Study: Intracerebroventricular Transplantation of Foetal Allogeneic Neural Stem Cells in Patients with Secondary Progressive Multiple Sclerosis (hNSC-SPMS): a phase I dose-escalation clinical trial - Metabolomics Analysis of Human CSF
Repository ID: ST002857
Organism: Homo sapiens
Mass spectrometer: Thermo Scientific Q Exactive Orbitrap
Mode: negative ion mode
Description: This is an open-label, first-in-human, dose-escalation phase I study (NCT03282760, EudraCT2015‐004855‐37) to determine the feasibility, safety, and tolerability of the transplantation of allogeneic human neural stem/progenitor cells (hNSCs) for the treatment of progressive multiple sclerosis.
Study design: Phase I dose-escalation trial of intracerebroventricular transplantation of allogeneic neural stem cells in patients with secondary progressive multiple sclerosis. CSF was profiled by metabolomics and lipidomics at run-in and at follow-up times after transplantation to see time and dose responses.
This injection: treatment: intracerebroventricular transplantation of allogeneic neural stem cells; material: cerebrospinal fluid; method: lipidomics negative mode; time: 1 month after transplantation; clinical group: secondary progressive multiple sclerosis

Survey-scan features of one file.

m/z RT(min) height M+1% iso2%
257.151 4.06 1.4e4 - -
156.102 4.06 1.2e4 - -
267.135 4.06 7.1e3 - -
502.209 4.07 9.2e3 - -
142.050 4.07 9.0e3 - -
239.202 4.07 8.6e3 - -
232.155 4.07 8.3e3 - -
226.120 4.07 8.0e3 - -
197.154 4.07 7.1e3 - -
999.864 4.07 1.1e4 81 -
548.425 4.07 7.0e3 - -
243.180 4.08 1.0e4 - -
223.120 4.08 1.0e4 - -
341.208 4.08 1.0e4 - -
223.109 4.08 9.8e3 - -
227.129 4.08 8.2e3 - -
657.159 4.08 8.2e3 - -
220.109 4.08 8.2e3 - -
182.118 4.08 7.7e3 - -
231.135 4.09 2.6e4 - -
198.124 4.09 1.2e4 - -
131.070 4.09 1.0e4 - -
242.140 4.09 9.5e3 - -
327.193 4.09 8.9e3 - -
189.113 4.09 8.3e3 - -
204.124 4.09 8.0e3 - -
231.090 4.09 7.8e3 - -
192.102 4.09 7.6e3 - -
478.217 4.09 7.4e3 - -
207.011 4.10 1.7e4 - -
243.135 4.10 1.1e4 - -
330.292 4.10 1.1e4 - -
365.219 4.10 9.1e3 - -
152.936 4.10 8.2e3 - -
353.201 4.10 8.1e3 - -
208.098 4.10 6.9e3 - -
300.044 4.10 1.1e4 - -
127.087 4.10 1.1e4 - -
183.138 4.10 7.7e3 - -
165.939 4.10 7.4e3 - -
221.067 4.11 1.2e4 - -
455.203 4.11 7.9e3 - -
177.066 4.11 7.6e3 - -
285.114 4.11 7.5e3 - -
189.103 4.11 6.9e3 - -
294.183 4.12 9.5e3 - -
214.108 4.12 8.2e3 - -
585.286 4.12 7.7e3 - -
161.071 4.12 8.7e3 - -
147.055 4.12 8.5e3 - -
540.331 4.12 7.5e3 - -
197.154 4.12 7.1e3 - -
229.119 4.12 6.9e3 - -
329.022 4.13 9.5e3 - -
343.038 4.13 8.1e3 - -
128.034 4.13 7.9e3 - -
202.108 4.14 1.4e4 - -
279.164 4.14 8.8e3 - -
180.077 4.14 8.4e3 - -
194.118 4.14 8.3e3 - -
259.122 4.14 8.1e3 - -
659.324 4.14 7.6e3 - -
139.050 4.14 7.4e3 - -
232.965 4.15 1.5e4 - -
175.087 4.15 9.9e3 - -
202.098 4.15 7.8e3 - -
205.159 4.15 7.9e3 - -
182.093 4.16 9.7e3 - -
265.156 4.16 9.4e3 - -
669.121 4.16 9.2e3 - -
202.029 4.17 1.7e4 - -
475.383 4.17 8.9e3 - -
245.151 4.17 8.6e3 - -
159.905 4.17 7.7e3 - -
721.148 4.17 7.8e3 - -
704.598 4.17 7.3e3 - -
232.155 4.17 6.8e3 - -
173.092 4.18 2.1e4 - -
152.082 4.18 1.0e4 - -
503.203 4.19 9.3e3 - -
657.158 4.19 8.0e3 - -
292.026 4.20 1.3e4 - -
196.109 4.20 9.5e3 - -
277.067 4.20 8.3e3 - -
687.318 4.20 8.1e3 - -
213.113 4.20 7.7e3 - -
205.098 4.20 9.5e3 - -
279.172 4.20 8.9e3 - -
204.124 4.20 7.9e3 - -
188.092 4.21 7.1e3 - -
175.087 4.21 7.0e3 - -
307.195 4.22 1.3e4 - -
257.176 4.22 8.9e3 - -
1000.867 4.23 1.1e4 - -
143.082 4.23 9.7e3 - -
226.108 4.23 1.1e4 - -
505.052 4.23 1.1e4 - -
502.209 4.23 1.0e4 - -
300.044 4.23 9.9e3 - -
220.109 4.23 9.3e3 - -
